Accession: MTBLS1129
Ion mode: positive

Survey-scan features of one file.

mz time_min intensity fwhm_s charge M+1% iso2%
239.966 3.02 6.3e3 14 - - -
660.617 3.02 4.4e3 2 - - -
496.613 3.02 3.7e3 2 - - -
257.979 3.02 3.7e3 3 - - -
783.853 3.03 2.3e4 2 2 83 -
535.556 3.03 1.1e4 2 3 79 -
652.024 3.03 3.2e3 2 3 107 -
501.598 3.03 3.1e3 2 3 102 -
472.770 3.03 7.1e3 3 2 60 -
608.382 3.03 5.4e3 2 - - -
522.908 3.03 3.8e3 2 - - -
553.951 3.04 9.0e3 2 3 75 -
231.907 3.04 4.2e3 6 - - -
646.841 3.05 6.0e3 2 2 87 -
520.267 3.05 8.9e3 2 3 79 -
457.261 3.05 6.7e3 3 - - -
457.007 3.06 7.1e3 2 2 56 -
257.975 3.06 3.9e3 27 - - -
540.040 3.06 6.2e3 2 - - -
539.789 3.06 5.7e3 2 - - -
689.112 3.06 5.4e3 2 - - -
861.135 3.06 3.7e3 2 2 81 -
861.386 3.06 3.7e3 2 2 65 -
432.177 3.06 3.2e3 2 - - -
502.773 3.07 5.7e3 3 2 88 -
689.312 3.07 5.1e3 2 - - -
689.509 3.07 4.5e3 2 - - -
408.210 3.07 4.2e3 2 - - -
481.234 3.08 7.1e3 2 3 86 -
817.933 3.08 5.7e3 2 2 106 -
558.944 3.08 4.6e3 2 - - -
836.905 3.08 3.5e3 2 2 100 -
828.923 3.08 3.5e3 1 - - -
255.945 3.08 1.0e4 3 - - -
558.279 3.08 8.6e3 2 1 22 -
627.646 3.08 7.3e3 2 3 99 -
491.730 3.08 5.0e3 2 - - -
491.939 3.08 3.8e3 2 - - -
588.873 3.08 3.6e3 3 2 64 -
492.286 3.08 3.3e3 2 - - -
725.046 3.08 3.2e3 3 3 122 -
484.249 3.08 3.2e3 2 - - -
556.989 3.09 2.3e4 3 3 86 -
427.481 3.09 6.8e3 2 2 41 -
569.638 3.09 5.1e3 3 3 97 -
834.987 3.09 5.0e3 3 - - -
736.876 3.09 4.0e3 2 - - -
835.479 3.09 4.0e3 2 2 54 -
491.258 3.09 4.0e3 3 3 76 -
652.412 3.09 3.5e3 2 - - -
427.734 3.10 4.5e3 3 - - -
675.106 3.10 4.2e3 2 - - -
674.903 3.10 3.6e3 3 - - -
326.067 3.10 3.2e3 2 - - -
539.298 3.10 1.7e4 2 3 86 -
442.756 3.10 1.2e4 2 2 55 -
808.442 3.10 4.4e3 3 2 90 -
551.948 3.10 3.6e3 2 - - -
522.761 3.10 3.3e3 2 - - -
443.007 3.11 1.1e4 2 2 27 -
590.009 3.11 5.2e3 2 3 103 -
522.510 3.11 4.0e3 2 - - -
600.351 3.11 3.4e3 2 - - -
243.206 3.11 1.2e4 2 - - -
484.560 3.11 6.3e3 2 3 80 -
745.316 3.11 5.9e3 2 2 77 -
509.861 3.11 5.5e3 2 3 71 -
651.326 3.11 5.2e3 2 3 70 -
373.160 3.11 4.5e3 2 2 42 -
491.885 3.11 4.2e3 2 3 93 -
373.411 3.11 3.7e3 2 - - -
608.695 3.11 3.2e3 2 - - -
639.814 3.11 3.2e3 2 - - -
451.215 3.12 1.4e4 3 - - -
552.306 3.12 6.6e3 2 2 53 -
651.317 3.12 4.3e3 2 3 84 -
556.326 3.12 6.1e3 2 3 96 -
422.551 3.13 7.2e3 2 3 56 -
633.318 3.13 4.4e3 2 2 67 -
737.652 3.13 4.4e3 2 3 120 -
655.892 3.13 4.3e3 2 2 85 -
367.109 3.13 1.3e4 2 1 20 -
231.907 3.13 4.9e3 30 - - -
150.036 3.13 3.8e3 2 - - -
273.166 3.14 1.4e4 4 1 13 -
692.866 3.14 4.0e3 2 2 92 -
229.142 3.15 1.2e4 3 1 12 -
724.346 3.15 9.0e3 2 2 63 -
713.686 3.15 4.8e3 2 3 128 -
559.343 3.15 4.7e3 2 - - -
177.952 3.15 4.1e3 24 - - -
239.088 3.15 2.0e4 3 - - -
260.185 3.15 1.6e4 2 - - -
229.139 3.15 1.2e4 4 1 12 -
217.104 3.15 6.2e3 3 - - -
562.307 3.15 3.8e3 2 - - -
173.079 3.15 3.4e3 3 - - -
572.832 3.16 1.1e4 2 2 54 -
616.244 3.16 4.1e3 2 3 76 -
904.886 3.16 3.9e3 2 2 100 -
537.316 3.16 3.3e3 2 2 58 -
549.319 3.16 3.2e3 3 2 61 -
521.020 3.16 3.1e3 2 - - -
217.107 3.16 5.4e3 4 - - -
358.714 3.16 5.3e3 2 - - -
394.196 3.16 3.8e3 3 - - -
460.253 3.16 3.1e3 2 - - -
395.205 3.16 3.1e3 2 - - -
204.105 3.17 5.1e3 2 - - -
610.713 3.17 3.5e3 3 - - -
495.602 3.17 3.1e3 3 3 95 -
781.409 3.17 3.7e3 2 3 100 -
610.513 3.17 3.5e3 3 - - -
241.105 3.18 1.3e4 2 - - -
477.306 3.19 1.7e4 2 2 49 -
273.955 3.19 4.2e3 47 - - -
521.805 3.19 4.3e3 2 2 69 -
863.614 3.19 3.3e3 2 - - -
579.310 3.21 5.1e3 2 2 76 -
430.242 3.21 2.0e4 2 1 18 -
503.789 3.21 5.0e3 3 - - -
503.534 3.21 4.5e3 2 - - -
218.974 3.21 3.5e3 28 - - -
503.243 3.21 3.4e3 2 - - -
504.042 3.21 3.3e3 2 - - -
854.815 3.22 4.2e3 2 - - -
548.792 3.22 3.7e3 2 2 67 -
271.117 3.22 3.5e3 2 - - -
188.069 3.22 3.5e3 5 - - -
255.942 3.22 1.0e4 4 - - -
672.440 3.23 9.1e3 2 1 30 -
553.674 3.23 4.9e3 3 - - -
553.877 3.23 4.0e3 2 - - -
691.844 3.23 3.8e3 3 2 63 -
689.899 3.23 1.2e4 2 2 77 -
618.973 3.23 3.3e3 2 - - -
431.709 3.24 4.2e3 2 2 52 -
375.137 3.24 4.0e3 2 - - -
843.210 3.24 3.8e3 2 - - -
843.410 3.24 4.5e3 3 - - -
688.355 3.24 4.1e3 2 - - -
843.609 3.24 3.4e3 2 - - -
671.844 3.25 5.3e3 2 - - -
215.048 3.25 1.9e4 3 - - -
411.003 3.25 8.2e3 3 - - -
367.042 3.25 5.0e3 3 - - -
817.598 3.25 4.4e3 2 - - -
625.649 3.25 3.9e3 2 - - -
427.883 3.26 2.1e4 2 3 65 -
633.338 3.26 2.0e4 2 2 59 -
641.322 3.26 1.7e4 2 2 65 -
563.806 3.26 5.6e3 2 2 66 -
652.318 3.26 5.3e3 2 - - -
660.297 3.26 4.4e3 1 - - -
422.557 3.26 4.0e3 2 3 67 -
652.810 3.26 3.3e3 2 - - -
645.339 3.26 3.3e3 3 2 60 -
259.203 3.26 1.6e4 2 1 14 -
472.023 3.26 1.0e4 3 - - -
718.028 3.27 6.9e3 2 3 114 -
644.325 3.27 3.5e3 3 2 68 -
169.044 3.27 3.3e3 26 - - -
440.531 3.27 3.2e3 2 - - -
522.290 3.27 3.1e3 2 - - -
522.531 3.27 3.2e3 2 - - -
126.994 3.27 3.1e3 2 - - -
737.705 3.28 5.1e3 2 3 108 -
554.282 3.28 4.2e3 3 - - -
553.783 3.28 1.3e4 3 - - -
553.532 3.28 9.8e3 3 2 91 -
626.946 3.28 3.6e3 2 - - -
903.963 3.28 3.3e3 2 2 71 -
631.341 3.28 3.1e3 2 - - -
203.063 3.30 7.5e3 4 - - -
255.945 3.30 1.0e4 9 - - -
167.548 3.30 4.4e3 129 - - -
736.380 3.31 6.9e3 2 2 81 -
406.651 3.31 6.0e3 2 2 32 -
471.943 3.31 4.8e3 2 3 96 -
741.704 3.31 4.3e3 2 3 120 -
649.323 3.31 4.1e3 2 3 98 -
194.156 3.31 6.2e3 3 - - -
285.131 3.32 1.3e4 2 - - -
666.859 3.32 6.9e3 3 - - -
667.352 3.32 4.6e3 2 - - -
819.055 3.32 4.1e3 2 - - -
766.778 3.32 1.6e4 4 - - -
996.712 3.32 5.3e3 5 - - -
797.769 3.32 4.7e3 2 - - -
247.083 3.32 4.5e3 3 - - -
798.178 3.32 3.6e3 3 - - -
943.953 3.32 3.4e3 3 - - -
623.199 3.32 3.2e3 3 - - -
939.850 3.33 2.1e4 4 - - -
185.114 3.33 1.6e4 3 - - -
987.729 3.33 1.6e4 3 - - -
987.477 3.33 1.4e4 2 2 88 -
940.185 3.33 1.4e4 4 - - -
939.629 3.33 1.1e4 3 3 189 -
988.228 3.33 8.1e3 2 - - -
987.227 3.33 6.6e3 2 - - -
996.509 3.33 6.2e3 4 - - -
797.974 3.33 4.9e3 2 - - -
604.622 3.33 3.9e3 3 - - -
830.929 3.33 3.8e3 3 - - -
714.064 3.33 3.6e3 3 - - -
665.149 3.33 3.3e3 2 - - -
743.392 3.33 3.1e3 2 3 97 -
650.977 3.33 2.3e4 2 - - -
939.741 3.33 1.7e4 4 3 112 -
769.612 3.33 1.6e4 4 - - -
830.510 3.33 1.3e4 4 - - -
846.470 3.33 1.0e4 3 - - -
766.936 3.33 9.9e3 4 - - -
849.872 3.33 8.3e3 3 - - -
846.576 3.33 7.5e3 4 - - -
830.845 3.33 6.6e3 4 - - -
772.693 3.33 5.7e3 3 - - -
767.089 3.33 5.4e3 3 - - -
769.793 3.33 5.4e3 4 - - -
850.066 3.33 5.0e3 3 - - -
708.388 3.33 4.9e3 2 - - -
755.857 3.33 4.1e3 2 2 91 -
907.030 3.33 3.7e3 2 - - -
944.403 3.33 3.3e3 5 - - -
705.561 3.34 1.2e4 3 - - -
830.674 3.34 1.2e4 5 - - -
772.785 3.34 6.0e3 4 - - -
944.065 3.34 4.7e3 4 - - -
944.178 3.34 4.1e3 5 - - -
848.161 3.34 4.0e3 3 - - -
713.945 3.34 4.0e3 4 - - -
940.521 3.34 3.3e3 4 - - -
712.439 3.34 3.3e3 3 - - -
231.117 3.34 5.5e3 2 - - -
940.408 3.34 5.5e3 4 - - -
746.524 3.35 7.4e3 2 - - -
746.361 3.35 5.2e3 2 3 119 -
895.424 3.35 4.8e3 3 - - -
896.023 3.35 4.4e3 2 - - -
216.089 3.35 4.1e3 3 - - -
651.059 3.35 1.7e4 2 - - -
240.150 3.35 1.6e4 2 - - -
895.626 3.35 6.9e3 2 - - -
895.824 3.35 6.1e3 2 - - -
746.858 3.35 4.3e3 2 - - -
516.547 3.35 3.8e3 2 - - -
690.619 3.36 8.7e3 2 3 102 -
536.279 3.36 8.5e3 2 2 59 -
678.852 3.36 8.1e3 2 2 87 -
279.092 3.36 7.0e3 40 - - -
703.268 3.36 9.2e3 2 3 108 -
594.293 3.36 6.7e3 4 2 100 -
870.019 3.36 6.4e3 2 - - -
725.176 3.36 5.6e3 2 - - -
869.814 3.36 5.3e3 2 - - -
870.213 3.36 5.1e3 2 - - -
725.008 3.36 4.9e3 2 2 69 -
870.415 3.36 4.5e3 2 - - -
704.597 3.36 3.5e3 1 - - -
528.458 3.36 3.2e3 3 - - -
594.548 3.37 9.8e3 3 2 37 -
639.027 3.37 6.3e3 3 3 106 -
527.703 3.37 6.2e3 3 2 87 -
942.395 3.37 5.7e3 3 2 66 -
792.060 3.37 3.3e3 3 3 116 -
257.135 3.37 3.3e3 3 - - -
694.411 3.38 4.8e3 2 2 80 -
294.185 3.38 5.9e3 2 - - -
236.999 3.38 4.4e3 50 - - -
726.916 3.39 1.0e4 3 - - -
726.662 3.39 6.1e3 2 2 134 -
727.415 3.39 4.3e3 2 - - -
736.399 3.39 3.3e3 2 - - -
991.439 3.40 1.7e4 2 - - -
991.315 3.41 2.2e4 3 - - -
655.342 3.41 1.2e4 2 1 44 -
744.675 3.41 5.7e3 2 2 50 -
754.961 3.41 3.4e3 3 - - -
991.380 3.41 2.0e4 3 - - -
933.062 3.41 1.8e4 6 - - -
991.503 3.41 1.4e4 4 - - -
933.177 3.41 1.4e4 3 - - -
933.297 3.41 9.6e3 4 - - -
991.629 3.41 6.9e3 5 - - -
584.349 3.41 6.3e3 2 3 93 -
744.419 3.41 3.9e3 2 2 127 -
754.157 3.41 3.1e3 2 - - -
409.120 3.42 5.2e3 3 - - -
203.063 3.43 1.0e4 3 - - -
772.204 3.43 4.7e3 3 - - -
772.002 3.43 3.7e3 2 - - -
255.945 3.43 9.9e3 3 - - -
850.396 3.43 5.4e3 2 - - -
850.183 3.43 5.1e3 2 - - -
849.987 3.43 5.0e3 3 - - -
595.614 3.43 3.5e3 2 3 86 -
805.585 3.43 3.2e3 3 - - -
842.800 3.44 2.1e4 2 - - -
842.399 3.44 2.0e4 2 1 23 -
843.000 3.44 1.3e4 2 - - -
842.199 3.44 9.0e3 2 - - -
843.202 3.44 8.4e3 2 - - -
873.940 3.44 6.3e3 2 2 83 -
708.497 3.44 3.9e3 3 3 99 -
850.592 3.44 3.6e3 2 - - -
789.445 3.44 3.5e3 2 - - -
637.868 3.44 7.2e3 2 2 89 -
707.951 3.44 6.7e3 2 3 108 -
769.618 3.45 3.4e3 2 - - -
615.902 3.46 5.6e3 3 - - -
615.698 3.46 5.4e3 3 - - -
239.966 3.46 6.2e3 14 - - -
615.502 3.46 3.7e3 3 - - -
168.024 3.46 3.2e3 69 - - -
724.003 3.47 4.4e3 3 - - -
904.497 3.47 4.4e3 2 - - -
199.188 3.47 4.2e3 181 - - -
835.003 3.47 7.6e3 4 - - -
775.500 3.47 6.8e3 2 - - -
835.230 3.47 4.7e3 4 - - -
563.121 3.47 3.4e3 2 - - -
775.430 3.48 8.2e3 3 - - -
720.793 3.48 4.5e3 2 2 69 -
881.229 3.48 4.0e3 2 - - -
769.437 3.48 4.0e3 1 - - -
834.606 3.48 3.5e3 2 - - -
345.125 3.48 9.6e3 2 1 19 -
367.107 3.48 8.5e3 2 1 22 -
835.154 3.48 5.8e3 4 - - -
833.921 3.48 4.9e3 2 2 100 -
229.142 3.48 4.6e3 4 - - -
284.057 3.49 7.5e3 3 - - -
304.246 3.49 7.0e3 3 - - -
834.173 3.49 5.0e3 2 - - -
359.105 3.49 3.3e3 2 - - -
262.073 3.49 6.7e3 3 - - -
331.209 3.50 7.4e3 4 - - -
126.994 3.51 3.3e3 3 - - -
775.644 3.51 3.2e3 3 - - -
198.941 3.52 1.4e4 1 - - -
318.879 3.52 1.1e4 1 - - -
194.156 3.52 8.8e3 3 - - -
90.526 3.52 3.6e3 128 - - -
255.945 3.53 1.1e4 13 - - -
126.989 3.53 3.4e3 4 - - -
882.892 3.54 1.4e4 2 2 90 -
601.581 3.54 1.1e4 2 3 92 -
901.870 3.54 4.0e3 2 2 84 -
679.353 3.54 3.9e3 3 - - -
620.254 3.54 8.1e3 2 2 58 -
465.890 3.54 3.2e3 2 3 70 -
893.878 3.54 3.1e3 2 2 98 -
712.049 3.55 1.7e4 2 3 111 -
171.148 3.55 1.3e4 3 - - -
853.814 3.56 6.2e3 2 - - -
854.012 3.56 6.0e3 2 - - -
678.771 3.56 5.9e3 2 - - -
678.577 3.56 5.2e3 3 - - -
847.962 3.56 4.8e3 3 2 60 -
853.607 3.56 4.7e3 2 - - -
629.795 3.56 4.3e3 2 2 66 -
854.215 3.56 4.0e3 2 - - -
678.979 3.56 3.8e3 2 - - -
848.206 3.56 3.6e3 2 - - -
678.376 3.56 3.3e3 2 - - -
648.768 3.56 9.3e3 2 2 62 -
976.479 3.56 6.6e3 2 2 101 -
976.732 3.56 6.4e3 2 - - -
678.570 3.56 4.8e3 3 - - -
977.225 3.56 3.4e3 1 - - -
689.881 3.56 3.3e3 3 2 57 -
976.228 3.56 3.1e3 3 - - -
779.735 3.57 6.4e3 2 - - -
608.307 3.57 5.1e3 2 3 102 -
782.329 3.57 4.3e3 2 3 110 -
780.068 3.57 4.1e3 2 - - -
596.739 3.57 3.9e3 2 2 60 -
286.200 3.57 3.0e3 2 - - -
328.097 3.57 3.5e3 3 - - -
590.281 3.57 3.4e3 3 - - -
590.083 3.57 3.4e3 2 - - -
737.602 3.57 3.2e3 2 - - -
178.031 3.58 1.4e4 3 1 11 -
709.982 3.58 3.1e3 2 - - -
709.312 3.58 4.1e3 2 3 92 -
280.170 3.59 1.6e4 2 - - -
150.036 3.59 1.2e4 3 - - -
215.092 3.59 6.0e3 32 - - -
262.160 3.60 2.2e4 2 - - -
725.842 3.60 5.6e3 3 2 96 -
717.865 3.60 5.1e3 2 2 73 -
231.117 3.60 3.9e3 2 - - -
216.089 3.60 3.3e3 5 - - -
714.856 3.60 2.3e4 2 2 71 -
613.345 3.60 1.6e4 2 2 61 -
395.139 3.60 9.3e3 2 - - -
489.554 3.60 5.9e3 2 3 69 -
471.582 3.60 4.4e3 2 3 102 -
736.836 3.60 3.4e3 2 - - -
